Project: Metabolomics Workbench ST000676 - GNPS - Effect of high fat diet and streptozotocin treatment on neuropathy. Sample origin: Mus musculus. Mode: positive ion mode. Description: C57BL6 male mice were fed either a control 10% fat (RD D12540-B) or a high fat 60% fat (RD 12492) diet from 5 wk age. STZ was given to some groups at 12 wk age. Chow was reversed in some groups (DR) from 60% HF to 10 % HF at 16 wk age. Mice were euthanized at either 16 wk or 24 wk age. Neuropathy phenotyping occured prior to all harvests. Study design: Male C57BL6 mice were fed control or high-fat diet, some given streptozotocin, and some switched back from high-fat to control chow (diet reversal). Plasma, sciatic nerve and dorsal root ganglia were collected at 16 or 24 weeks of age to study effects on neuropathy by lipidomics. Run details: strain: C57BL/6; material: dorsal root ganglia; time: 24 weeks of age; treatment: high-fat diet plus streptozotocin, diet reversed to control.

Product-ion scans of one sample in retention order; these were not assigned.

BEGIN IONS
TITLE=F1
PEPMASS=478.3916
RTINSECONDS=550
88.1126 100
478.3884 100
END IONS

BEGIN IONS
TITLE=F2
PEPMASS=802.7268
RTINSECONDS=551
184.0734 29
185.0750 5
411.3788 7
412.4502 100
604.5939 5
622.6177 19
640.6321 40
661.6207 47
687.6323 39
759.5246 4
784.6466 10
784.6853 6
END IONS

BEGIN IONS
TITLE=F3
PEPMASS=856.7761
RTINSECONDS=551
184.0729 52
466.4940 100
466.5311 64
578.6276 6
600.5146 5
715.6582 11
761.5020 17
773.5441 12
773.5808 5
791.5568 17
793.7292 5
821.6108 5
838.7039 7
END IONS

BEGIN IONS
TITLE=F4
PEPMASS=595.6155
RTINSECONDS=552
280.2971 2
282.3129 10
298.3079 20
310.3120 2
317.1170 4
535.5681 5
548.5764 49
577.6097 2
578.5914 5
595.6104 100
END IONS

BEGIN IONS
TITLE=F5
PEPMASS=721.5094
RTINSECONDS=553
59.0626 3
184.0783 5
397.2739 8
579.5303 2
580.5333 5
605.5582 2
606.5555 36
620.6623 3
634.6644 2
680.5358 2
686.7209 4
703.7620 2
704.6534 2
721.5119 100
END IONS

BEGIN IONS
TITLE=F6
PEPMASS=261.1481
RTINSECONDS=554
98.9743 100
99.9758 51
141.0071 6
145.0923 17
201.0294 7
201.0705 13
END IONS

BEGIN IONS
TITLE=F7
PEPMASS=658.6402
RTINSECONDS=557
360.3520 10
640.6295 64
658.6475 100
END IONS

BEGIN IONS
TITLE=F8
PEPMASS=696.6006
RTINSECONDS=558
311.2568 4
339.2892 38
397.3682 45
425.3987 7
661.6150 100
679.6263 7
END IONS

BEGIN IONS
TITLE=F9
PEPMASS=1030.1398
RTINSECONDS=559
466.5345 100
480.5185 14
481.5039 5
988.8632 8
994.8461 7
1012.8806 11
END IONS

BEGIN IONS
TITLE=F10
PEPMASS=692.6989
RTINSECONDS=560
301.1423 23
302.1469 20
413.2664 56
414.2695 84
577.5218 100
591.6330 12
674.6664 9
END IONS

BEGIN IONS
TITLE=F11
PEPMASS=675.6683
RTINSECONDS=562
360.3524 16
640.6295 100
675.6655 13
END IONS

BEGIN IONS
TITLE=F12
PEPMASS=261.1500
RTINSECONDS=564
98.9758 100
99.9755 42
140.0050 14
141.0122 5
141.0340 5
158.9981 15
159.0315 5
159.0390 15
160.0070 15
160.0329 49
201.0725 22
201.1185 22
226.1570 53
261.1484 25
END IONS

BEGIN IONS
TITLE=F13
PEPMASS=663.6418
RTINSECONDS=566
383.1441 5
439.2020 16
495.2651 55
551.3273 52
576.6115 4
605.6429 3
606.6573 3
607.3919 63
663.6461 100
END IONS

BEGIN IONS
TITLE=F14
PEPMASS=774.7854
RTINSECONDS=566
88.1121 9
184.0716 32
338.3401 37
339.2895 38
382.4430 15
383.4449 28
384.4506 15
395.3509 9
594.5841 12
633.5850 12
687.6877 20
716.7187 17
716.7468 10
774.7921 100
END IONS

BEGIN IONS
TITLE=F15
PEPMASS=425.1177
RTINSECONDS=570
149.0264 12
245.2246 7
263.2360 5
300.3295 96
301.3305 100
338.3761 11
407.2768 15
425.1178 13
END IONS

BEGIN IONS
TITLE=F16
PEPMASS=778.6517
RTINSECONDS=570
221.0483 15
237.0433 3
461.2940 7
473.3301 22
480.5498 6
637.5489 4
663.6268 4
725.6172 6
743.6268 78
761.6413 10
778.6529 100
END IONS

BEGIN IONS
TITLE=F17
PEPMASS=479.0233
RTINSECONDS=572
88.1124 100
89.1153 17
END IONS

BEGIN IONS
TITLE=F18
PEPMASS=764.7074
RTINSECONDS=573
102.1283 6
465.3957 70
467.4113 57
491.4116 100
493.4276 59
519.4418 36
521.4593 29
547.4758 27
549.4898 25
575.5045 86
577.5208 30
579.5398 8
603.5375 19
747.6572 7
END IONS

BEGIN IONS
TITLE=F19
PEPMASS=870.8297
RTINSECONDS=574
480.5518 100
592.6398 12
870.8267 7
END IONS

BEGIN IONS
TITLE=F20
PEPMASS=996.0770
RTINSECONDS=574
264.2686 6
480.5536 13
577.5775 6
977.8616 100
996.0770 11
END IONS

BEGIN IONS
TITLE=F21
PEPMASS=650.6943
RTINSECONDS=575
59.0631 14
592.6399 100
650.6926 68
END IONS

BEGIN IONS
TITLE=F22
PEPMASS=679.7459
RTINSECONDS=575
88.1129 11
592.6385 100
679.7441 19
END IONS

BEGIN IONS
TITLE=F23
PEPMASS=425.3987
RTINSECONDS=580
123.1162 2
124.1215 3
283.3231 3
285.3347 3
300.3261 30
301.3281 58
425.3997 100
END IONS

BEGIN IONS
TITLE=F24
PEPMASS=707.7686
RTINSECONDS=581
88.1107 6
132.1398 9
184.0685 4
284.2953 7
339.2901 13
425.4003 22
606.6526 40
620.6210 5
620.6709 100
634.6711 13
634.6939 5
649.7147 25
689.6494 24
689.6841 17
END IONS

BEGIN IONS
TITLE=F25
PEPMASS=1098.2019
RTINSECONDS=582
494.5644 8
506.5655 100
1079.8799 10
1079.9174 15
1080.9048 5
1098.2063 33
END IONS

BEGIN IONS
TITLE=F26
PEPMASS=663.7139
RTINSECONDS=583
88.1127 3
327.0758 2
383.1369 3
439.2063 10
495.2652 37
548.6147 2
551.3263 35
576.6091 35
605.6480 4
607.3912 40
617.6758 2
663.7137 100
END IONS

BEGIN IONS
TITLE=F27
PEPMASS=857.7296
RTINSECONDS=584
59.0629 3
184.0689 3
340.2930 2
494.5772 4
506.5848 2
538.5038 2
761.5162 2
762.5177 13
772.5358 2
774.5662 5
792.5346 5
792.5759 4
839.7070 6
857.7287 100
END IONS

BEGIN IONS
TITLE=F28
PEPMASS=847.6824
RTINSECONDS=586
184.0721 1
394.4071 1
593.4507 1
661.6127 1
662.6182 13
760.5905 2
844.9746 1
847.6848 100
END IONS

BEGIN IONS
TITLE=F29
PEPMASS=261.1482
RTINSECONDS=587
98.9747 100
99.9832 12
141.0094 13
141.0366 8
142.0321 25
158.0085 4
160.0024 29
160.0304 4
160.0465 13
201.0527 25
242.9705 11
END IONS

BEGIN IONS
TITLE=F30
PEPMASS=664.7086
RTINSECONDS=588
59.0620 3
284.2951 7
340.3565 3
496.2704 8
552.3330 9
606.6547 67
608.3976 12
629.5380 3
629.6630 4
646.6048 3
647.6686 4
664.7092 100
END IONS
